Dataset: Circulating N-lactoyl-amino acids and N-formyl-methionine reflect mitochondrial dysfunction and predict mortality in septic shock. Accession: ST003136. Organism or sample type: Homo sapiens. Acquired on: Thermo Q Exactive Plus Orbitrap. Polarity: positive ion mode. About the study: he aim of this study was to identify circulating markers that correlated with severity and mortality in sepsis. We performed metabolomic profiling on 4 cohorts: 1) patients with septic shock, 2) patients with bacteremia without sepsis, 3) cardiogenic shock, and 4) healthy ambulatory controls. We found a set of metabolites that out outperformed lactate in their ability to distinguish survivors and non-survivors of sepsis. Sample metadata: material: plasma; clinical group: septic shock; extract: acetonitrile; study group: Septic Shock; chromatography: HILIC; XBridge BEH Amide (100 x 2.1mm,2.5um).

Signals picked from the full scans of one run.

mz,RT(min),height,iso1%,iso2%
693.017,5.91,8.2e5,-,-
499.989,5.91,7.7e5,-,-
652.016,5.91,7.6e5,-,-
90.977,5.91,7.6e5,-,-
789.022,5.91,7.0e5,-,-
847.065,5.91,6.8e5,-,-
377.028,5.91,6.8e5,-,-
540.991,5.91,6.7e5,-,-
871.025,5.91,6.5e5,-,-
929.068,5.91,6.3e5,-,-
207.014,5.91,6.2e5,-,-
622.997,5.91,5.5e5,-,-
775.019,5.91,5.2e5,-,-
593.974,5.91,4.9e5,-,-
541.033,5.91,4.7e5,-,-
603.035,5.91,4.5e5,-,-
272.006,5.91,4.4e5,-,-
798.981,5.91,4.4e5,-,-
898.024,5.91,3.7e5,-,-
105.007,5.91,3.4e5,-,-
722.037,5.91,3.2e5,-,-
458.987,5.91,3.1e5,-,-
868.993,5.91,3.0e5,-,-
269.062,5.91,2.8e5,-,-
510.952,5.91,1.5e5,-,-
75.444,5.93,7.1e5,-,-
266.609,5.93,4.7e5,-,-
745.999,5.93,4.4e5,-,-
675.975,5.93,3.6e5,-,-
716.977,5.93,3.4e5,-,-
185.609,5.93,2.8e5,-,-
190.003,5.93,1.7e5,-,-
282.044,5.94,1.0e6,-,-
592.452,5.94,8.7e5,-,-
350.984,5.94,8.7e5,-,-
364.047,5.94,8.6e5,-,-
105.004,5.94,5.9e5,-,-
251.983,5.94,5.0e5,-,-
271.421,5.94,4.8e5,-,-
104.408,5.94,4.0e5,-,-
